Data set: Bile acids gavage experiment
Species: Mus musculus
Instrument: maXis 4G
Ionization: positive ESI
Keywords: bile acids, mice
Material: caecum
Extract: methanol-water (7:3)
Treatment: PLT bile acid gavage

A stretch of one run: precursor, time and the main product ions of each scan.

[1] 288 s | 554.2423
strong (>30%): 554.2450
medium (5-30%): 148.0047 536.2327
weak (<5%): 120.0849 136.0777 181.1086 213.1352 309.1578 396.2566 413.2707 484.2504 500.2175 502.2525 518.2280 520.2313 537.2421 538.2521 552.2311

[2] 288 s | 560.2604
strong (>30%): 560.2605
medium (5-30%): 124.0485 148.0054 159.0972 187.1113 190.1630 201.1262 221.1259 337.2469 516.1921 517.2128 554.2413 558.2365
weak (<5%): 137.1377 338.2462 341.1681 506.2068 524.2510

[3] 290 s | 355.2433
strong (>30%): 184.2092 200.1998 202.2165 355.2443
medium (5-30%): 95.0867 101.0666 103.0575 107.0565 130.0799 135.1183 147.1184 151.1118 159.1224 198.1421 198.1852 201.1996 240.1413 262.1094

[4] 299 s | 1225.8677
strong (>30%): 373.2715 817.5782 818.5812
medium (5-30%): 355.2611 374.2746 391.2813 392.2857 409.2935 819.5854
weak (<5%): 356.2657 375.2764 407.2753 410.2960 799.5718 820.5916

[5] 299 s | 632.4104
strong (>30%): 355.2614 373.2712 431.2732
medium (5-30%): 159.1178 161.1340 337.2472 356.2622 357.2749 374.2772 432.2789 447.2377 465.2526 632.4130
weak (<5%): 105.0757 311.1314 319.2306 401.2040 466.2495

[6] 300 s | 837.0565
strong (>30%): 431.2745
medium (5-30%): 355.2616 373.2721 426.3187 429.2588 432.2785 632.4123 632.9134
weak (<5%): 356.2650 374.2761 391.2826 427.2404 427.3216 430.2639 433.2840 449.2867 633.4146 837.0621

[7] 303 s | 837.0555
strong (>30%): 431.2754
medium (5-30%): 373.2728 429.2617 432.2784
weak (<5%): 355.2612 356.2648 374.2776 391.2809 392.2841 426.3210 427.3237 430.2600 447.2728 449.2832 632.9084

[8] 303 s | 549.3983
strong (>30%): 549.3978
medium (5-30%): 175.1197 445.2025 531.3895
weak (<5%): 86.1021 131.0878 133.1027 158.0947 177.1278 227.1796 427.1920 446.2110 465.2452 495.2177 496.3417 497.3512 532.3917 547.3737

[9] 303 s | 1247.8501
strong (>30%): 431.2755
medium (5-30%): 373.2738 429.2589 432.2781 837.5432 838.5548 839.5620 840.5665
weak (<5%): 427.2466 430.2633 431.2145 433.2827 447.2653 449.2774 835.5247 836.5644 841.5667 1070.6660

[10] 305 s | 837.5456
strong (>30%): 429.2597 431.2748
medium (5-30%): 430.2635 432.2762 447.2709 448.2737
weak (<5%): 353.2507 355.2558 356.2679 373.2735 374.2752 389.2686 425.3051 427.2394 429.1696 433.2874 449.2826 835.5356

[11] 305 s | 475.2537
strong (>30%): 353.2443 355.2620 371.2548 431.2742 432.2784 445.2233
medium (5-30%): 161.1363 335.2310 337.2483 354.2515 356.2654 373.2710 427.2152 430.2482 446.2239 447.2368 463.2292 473.3206

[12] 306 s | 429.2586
strong (>30%): 429.2578
medium (5-30%): 145.0995 161.1316 427.2180
weak (<5%): 93.0763 99.0504 131.0885 135.1267 147.1209 159.1194 173.1309 177.1221 198.1400 215.1316 215.1738 239.1806 253.1967 353.2436

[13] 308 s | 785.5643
strong (>30%): 361.2834 379.2930 380.2964
medium (5-30%): 86.1012 136.0774 201.1268 290.2108 337.2565 344.2582 355.2587 362.2870 377.2136 429.2478 431.2631 475.2148 528.2497 560.2574 574.2697

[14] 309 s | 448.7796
strong (>30%): 355.2632 447.2405
medium (5-30%): 121.1047 147.1188 159.1179 161.1357 195.1387 337.2499 353.2480 356.2661 373.2704 411.2174 429.2284 430.2359 446.2722
weak (<5%): 145.1041 391.2841 445.2244

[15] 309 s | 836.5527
strong (>30%): 431.2748
medium (5-30%): 391.2826 432.2781 632.4128 632.9144 633.4155
weak (<5%): 355.2619 373.2708 392.2873 426.3186 427.2419 427.3241 429.2590 449.2862 633.9165

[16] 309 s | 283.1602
strong (>30%): 95.0895 119.0850 133.1041 145.1026 159.1151 161.1373 193.0403 197.1112 199.1514 203.0638 206.1159 213.1650 215.1227 221.0780 224.1266 233.1299 253.1097 269.1059

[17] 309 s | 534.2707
strong (>30%): 447.2407 465.2470 466.2523 483.2573
medium (5-30%): 337.2493 429.2259 448.2496 449.2507 462.2693 463.2861 484.2693 511.2610 512.2529 532.3290 532.3666
weak (<5%): 411.2297 430.2385 531.3388

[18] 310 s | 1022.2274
strong (>30%): 373.2721 391.2832 817.5837
medium (5-30%): 355.2622 374.2766 392.2882 818.5851 819.5916
weak (<5%): 356.2665 373.2258 375.2748 393.2886 800.5580 820.5951

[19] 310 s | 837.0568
strong (>30%): 431.2750
medium (5-30%): 426.3194 432.2782 632.4110 632.9132
weak (<5%): 373.2729 391.2833 392.2882 427.3224 429.2578 433.2809 449.2855 633.4159 633.9141

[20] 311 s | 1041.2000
strong (>30%): 373.2711 391.2826 632.4120 632.9154 633.4113 836.5547 837.0597 837.5558
medium (5-30%): 355.2621 374.2800 392.2901 633.9167 634.9178 635.3821 817.5797 836.0529 838.0528 861.5444

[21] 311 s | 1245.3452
strong (>30%): 426.3220 431.2724 837.5633 839.5601 840.5599
medium (5-30%): 391.2832 427.3211 429.2693 432.2736 817.5801 818.5859 836.5571 837.0601 838.0590 838.5465 841.5697
weak (<5%): 373.2739 1040.7284

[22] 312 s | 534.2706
strong (>30%): 429.2317 447.2381 465.2504 466.2547 483.2622
medium (5-30%): 110.0736 148.0069 187.1506 337.2502 411.2209 448.2461 449.2457 462.2622 484.2548 511.2577 512.2704 531.3329 532.3144

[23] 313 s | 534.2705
strong (>30%): 429.2305 447.2413 448.2439 465.2468 483.2614
medium (5-30%): 148.0051 227.1447 319.2402 337.2533 411.2165 430.2342 431.2186 462.2615 466.2544 467.2565 484.2465 511.2580 531.3240

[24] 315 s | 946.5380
strong (>30%): 538.2549 539.2567 556.2560 944.0005
medium (5-30%): 101.0748 120.0832 227.1730 429.2579 431.2707 432.2758 465.2429 537.2732 538.1869 540.2683 542.2552 544.2766 575.2169 944.9992

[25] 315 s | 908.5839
strong (>30%): 464.2830 465.2867 482.2917 502.2948 503.2992
medium (5-30%): 136.0795 229.1361 347.0429 373.2721 397.1655 419.1585 429.2653 443.2282 466.2909 483.2906 500.3038 501.3031 504.2993

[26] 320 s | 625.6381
strong (>30%): 622.0273 623.0302
medium (5-30%): 161.0968 307.2373 325.1218 426.3184 553.2092 624.0439
weak (<5%): 86.1023 171.1190 235.1016 246.2350 285.1926 343.1327 471.2816 546.0139 570.7039 623.2980

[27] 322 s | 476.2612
strong (>30%): 355.2627 465.2518
medium (5-30%): 199.1444 229.1522 245.1537 247.1680 261.1837 356.2682 357.2687 373.2726 374.2748 432.2817 445.2244 447.2371 448.2438 464.2463 466.2498 474.4048

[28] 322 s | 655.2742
strong (>30%): 655.2725
medium (5-30%): 177.0540 180.1048 190.0524 355.2654 431.2789 467.2549
weak (<5%): 123.1165 249.1110 251.1754 275.1426 356.2599 373.2193 377.1816 415.2396 417.2072 556.2345 648.3196

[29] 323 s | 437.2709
strong (>30%): 355.2631 356.2643 409.1783
medium (5-30%): 105.0745 147.1206 161.0968 173.1382 199.1500 200.1506 229.1924 259.1664 261.1859 337.2477 358.2716 373.2787 407.1794 410.1859 427.1908

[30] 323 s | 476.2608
strong (>30%): 355.2625 465.2510
medium (5-30%): 356.2643 357.2709 373.2717 447.2401 466.2507
weak (<5%): 245.1564 337.2492 353.2507 389.2647 429.2251 431.2733 432.2779 445.2253 448.2435 463.2378 467.2563

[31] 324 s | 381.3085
strong (>30%): 135.0818 149.0989 151.0787 163.0773 165.0960 178.0906 247.2061 346.2730
medium (5-30%): 95.0911 105.0750 123.0848 131.0892 145.1044 147.0829 164.0710 257.1889 275.2007 363.2957

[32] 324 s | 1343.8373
strong (>30%): 839.5614 840.5661
medium (5-30%): 431.2776 841.5792 842.5551
weak (<5%): 244.0411 355.2570 373.2709 525.2781 530.2537 556.2497 816.1172 837.5406 1064.4744 1138.0459 1143.6016 1222.9514 1341.3518

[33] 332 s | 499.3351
strong (>30%): 499.3378
medium (5-30%): 93.0782 121.1057 130.0905 133.1031 149.0982 180.1007 193.0419 208.0612 209.1126 225.1616 333.1501 351.2475 355.2639 413.2670 433.2835 453.2554 497.3179

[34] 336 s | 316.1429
strong (>30%): 180.1021 240.0536
medium (5-30%): 120.0841 147.1167 181.1041 204.0324 214.0715 222.0444 224.0606 242.0659 258.0625
weak (<5%): 91.0605 93.0707 121.1031 124.0809 138.0913 166.0857 182.1054

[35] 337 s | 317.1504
strong (>30%): 180.1039
medium (5-30%): 124.0768 138.0961 181.1068 204.0343 206.0503 222.0429 224.0586 240.0527 242.0706 258.0638
weak (<5%): 95.0910 109.1060 135.1201 136.1140 163.1535 193.1607 241.0584

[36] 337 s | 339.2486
strong (>30%): 180.1026 242.0697
medium (5-30%): 120.0842 121.0909 124.0778 138.0945 181.1082 196.0642 206.0482 214.0765 222.0415 224.0592 240.0529 243.0718 258.0623
weak (<5%): 160.0456 162.0934 204.0330

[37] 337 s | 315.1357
strong (>30%): 180.1045
medium (5-30%): 97.1073 124.0798 138.0950 149.1359 181.1057 189.1689 206.0454 222.0459 224.0592 240.0561 242.0677 258.0646
weak (<5%): 120.0885 133.1063 177.1724 214.0702 241.0539

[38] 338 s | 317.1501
strong (>30%): 180.1026
medium (5-30%): 124.0794 138.0957 181.1074 204.0370 214.0784 224.0632 240.0553 242.0715 243.0748 258.0651
weak (<5%): 95.0894 109.1043 149.1373 163.1499 166.0882 167.1112 206.0475

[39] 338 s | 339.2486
strong (>30%): 180.1033
medium (5-30%): 120.0846 121.0912 138.0940 181.1044 204.0322 206.0497 224.0629 225.0627 240.0530 242.0702 243.0771 258.0638
weak (<5%): 110.0995 134.0976 160.0460 170.0512 214.0833

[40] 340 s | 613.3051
strong (>30%): 180.1030 303.1696 313.1510 325.1502
medium (5-30%): 202.0868 305.1833 314.1561 315.1630 327.1605 480.2828 490.2300
weak (<5%): 208.0602 304.1701 323.1374 326.1565 365.1292 478.2632 510.2299

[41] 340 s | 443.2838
strong (>30%): 443.2853
medium (5-30%): 153.1015 161.1342 175.1167 224.0711 427.0894
weak (<5%): 110.1097 117.0785 135.1194 145.0282 151.0850 181.0237 205.0634 333.1745 337.1808 353.2149 366.1404 382.7601

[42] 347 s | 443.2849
strong (>30%): 443.2856
medium (5-30%): 107.0886 109.1068 119.0905 123.0405 136.1201 149.1354 175.1117 235.1032 301.2350 353.2024 371.1954 427.2766
weak (<5%): 162.0539 181.0929 231.0904 261.1819 318.9616

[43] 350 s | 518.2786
strong (>30%): 413.2334 431.2467 449.2534 467.2653
medium (5-30%): 213.1628 337.2483 395.2248 395.2634 396.2192 414.2323 432.2487 433.2485 450.2603 451.2610 464.2794 468.2707 495.2574 515.3341

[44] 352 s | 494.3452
strong (>30%): 123.0470 184.0739 333.2402 494.3463
medium (5-30%): 85.0329 104.1108 137.0686 144.1073 147.0478 185.0766 301.1535 305.2490 309.2558 334.2426 371.2113 429.2270 435.2769 465.2505

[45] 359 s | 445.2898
strong (>30%): 445.2895
medium (5-30%): 120.0877 123.1184 135.0837 141.0903 143.0903 145.1033 151.0748 167.0711 191.1085 246.9816 283.0623 285.2399 292.1282 321.1523 361.2675 421.1673 427.2149

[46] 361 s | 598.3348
strong (>30%): 162.0568 190.0503 208.0644 337.2538 355.2623 462.2660
medium (5-30%): 126.0257 146.0625 180.1034 185.1360 192.0708 209.0625 227.1432 299.2543 319.2424 338.2544 437.1984 463.2667

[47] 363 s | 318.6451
strong (>30%): 256.0512 282.0283
medium (5-30%): 95.0902 105.0737 107.0914 145.1054 161.1361 165.0931 173.1336 185.1363 199.1498 202.0147 210.0459 238.0382 246.0086 264.0156 283.0312 300.0371

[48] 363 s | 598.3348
strong (>30%): 162.0557 190.0510 208.0621 355.2605 462.2648
medium (5-30%): 180.1036 209.0734 213.1606 227.1463 227.1770 245.1522 299.2578 319.2431 337.2518 338.2581 356.2690 463.2718 464.2704

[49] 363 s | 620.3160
strong (>30%): 230.0418 413.2652 620.3192
medium (5-30%): 148.0069 231.0423 395.2520 414.2708 477.9820 484.2438 502.2676 503.2565 520.2657 538.2870 540.0060 558.0171
weak (<5%): 208.0620 413.9683 415.2671

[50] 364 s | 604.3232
strong (>30%): 214.0489
medium (5-30%): 140.0703 188.0973 299.2544 300.2617 382.2350 413.2535 413.2774 508.2574 518.2909 543.3281 604.3203
weak (<5%): 95.0899 104.1021 164.9238 215.0432 476.8604 534.2085

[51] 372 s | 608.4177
strong (>30%): 357.2773
medium (5-30%): 358.2785 449.2541 467.2643
weak (<5%): 161.1384 195.1381 221.1507 243.2100 247.1660 261.1852 339.2658 359.2832 375.2896 403.2683 412.2640 431.2444 450.2574 608.4186

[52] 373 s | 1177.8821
strong (>30%): 357.2773 375.2868 785.5913 786.5938
medium (5-30%): 358.2814 376.2939 393.2941 767.5870 787.5994
weak (<5%): 243.2110 339.2703 359.2809 377.2941 394.3076 494.3172 768.5829 786.5031 788.6019

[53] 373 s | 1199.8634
strong (>30%): 415.2798 807.5719
medium (5-30%): 416.2835 433.2910 434.2957 808.5772 809.5816
weak (<5%): 357.2770 413.2663 417.2859 456.3047 494.3194 807.4580 808.4655 810.5702

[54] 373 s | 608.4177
strong (>30%): 357.2755
medium (5-30%): 339.2633 358.2772 449.2526 467.2682
weak (<5%): 135.1185 161.1288 215.1810 235.1642 247.1665 340.2654 359.2787 412.7759 431.2477 590.4047 599.4128 599.9233 608.4193

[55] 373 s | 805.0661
strong (>30%): 415.2796
medium (5-30%): 357.2781 410.3258 413.2634 416.2798 433.2902
weak (<5%): 358.2800 375.2843 376.2838 411.3262 414.2660 417.2940 434.2924 608.4205 608.9281 609.4320 785.5837 786.6005

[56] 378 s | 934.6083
strong (>30%): 104.1107 542.3190 543.3259
medium (5-30%): 86.0965 160.1108 184.0758 185.0716 337.2688 437.1725 457.2326 459.3051 483.2422 504.3126 516.3062 544.3044 544.3663 545.3454 706.5162

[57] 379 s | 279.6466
strong (>30%): 125.0026 184.0757 190.9625
medium (5-30%): 86.1020 104.1117 136.9345 143.0943 162.9458 172.9520 181.0269 182.0326 207.1130 208.0076 216.9757 221.0827 228.9822 240.0991 241.1028

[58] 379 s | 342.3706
strong (>30%): 186.2225 202.2195 342.3703
medium (5-30%): 184.2054 187.2290
weak (<5%): 107.0895 137.1383 143.0894 149.1354 185.2073 196.0083 200.2086 205.1255 219.9929 223.0904 224.1521 240.0278 299.0712

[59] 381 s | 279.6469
strong (>30%): 125.0024 136.9344 184.0743 190.9636 228.9787
medium (5-30%): 104.1124 109.1052 112.9968 154.9429 172.9536 192.9658 203.9421 210.9655 216.9790 225.1295 230.9966 240.1044 246.9862

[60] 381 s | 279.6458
strong (>30%): 184.0743
medium (5-30%): 86.1024 104.1117 112.9928 125.0021 131.0040 149.0120 167.0223 172.9566 181.0284 185.0725 190.9658 192.9638 198.9736 216.9764 228.9803 240.0986 258.0397

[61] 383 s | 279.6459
strong (>30%): 104.1113 184.0739 216.9785
medium (5-30%): 86.1022 112.9945 125.0033 131.0041 136.9326 149.0137 162.9488 163.0190 172.9541 180.9570 190.9628 198.9691 228.9791 240.0991 246.9872

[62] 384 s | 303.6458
strong (>30%): 104.1107 184.0748 216.9795
medium (5-30%): 86.1016 93.0753 119.0857 136.9366 149.0182 162.9762 172.9500 180.9584 185.0801 190.9651 198.9719 216.1296 228.9805 240.0938 258.0393

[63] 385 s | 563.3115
strong (>30%): 104.1116 507.2473
medium (5-30%): 105.1188 146.9848 164.9936 174.0575 302.0725 473.1984 508.2620 520.3356 527.3359 561.3268
weak (<5%): 300.0055 357.2783 424.4933 503.1900 513.1879 563.3140

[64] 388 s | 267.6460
strong (>30%): 184.0744 216.9790
medium (5-30%): 86.1013 104.1114 112.9998 125.0034 166.0634 172.9520 181.0255 190.9651 198.9713 240.0983 258.0402
weak (<5%): 98.9876 154.9409 162.9484 185.0755 241.1110

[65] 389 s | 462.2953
strong (>30%): 184.0731 290.2831 308.2932
medium (5-30%): 81.0759 95.0887 98.9888 105.0765 107.0899 109.1044 121.1027 124.1219 125.0046 155.0125 164.1499 178.1615 192.1821 291.2867 444.2907

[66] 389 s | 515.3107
strong (>30%): 146.9835 313.2719 459.2462
medium (5-30%): 104.1111 240.0990 314.2744 460.2516
weak (<5%): 86.1013 95.0879 105.1135 164.9945 184.0731 239.2406 241.0994 257.2428 335.2545 478.2603 513.3210

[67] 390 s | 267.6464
strong (>30%): 125.0034 184.0752 190.9640
medium (5-30%): 86.1008 104.1103 112.9915 118.9235 136.9314 154.9434 163.9531 174.9057 181.0236 185.0787 216.9806 228.9751 229.9850 240.0999 246.0165

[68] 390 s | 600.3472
strong (>30%): 122.0632 152.0739 188.0930 220.0380 276.0625 516.3067
medium (5-30%): 106.0698 124.0804 134.0632 140.0751 184.0749 189.0954 206.1036 266.2838 306.0733 498.2939 517.3094 546.3150

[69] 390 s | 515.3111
strong (>30%): 146.9839 313.2727 459.2458
medium (5-30%): 86.1034 104.1096 164.9945 184.0758 240.1002 460.2453 513.3105
weak (<5%): 206.0531 239.2419 313.2345 314.2747 352.2048 384.9308 415.2186 458.2111

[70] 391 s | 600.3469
strong (>30%): 122.0636 140.0736 188.0930 220.0374 276.0629 516.3077
medium (5-30%): 106.0683 134.0634 152.0737 170.0840 189.0936 206.1038 266.2809 438.2953 517.3116 518.3111 546.3159 564.3331

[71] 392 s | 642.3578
strong (>30%): 152.0741 188.0915 339.2881 558.3175
medium (5-30%): 122.0585 140.0780 170.0838 191.1731 206.1050 220.0369 294.0754 308.3001 340.2898 341.2917 542.2519 543.2638 559.3157 559.3403

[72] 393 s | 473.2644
strong (>30%): 433.2316
medium (5-30%): 195.0026 313.2714 415.2196
weak (<5%): 120.9679 202.1600 299.2587 300.2582 308.9506 314.2712 353.2666 431.1890 434.2373 449.1948 458.2409 467.2076 468.2103 471.2878

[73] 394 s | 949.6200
strong (>30%): 496.3384 497.3407
medium (5-30%): 104.1110 184.0762 498.3447 518.3193
weak (<5%): 185.0803 478.3234 479.3255 499.3509 519.3252 520.3182

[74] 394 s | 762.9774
strong (>30%): 104.1114 518.3199 762.9787
medium (5-30%): 459.2477 496.3351 515.3094 515.8134 519.3225
weak (<5%): 86.1003 105.1135 184.0747 460.2469 478.3278 497.3407 510.3582 516.3173 516.8165 520.3205
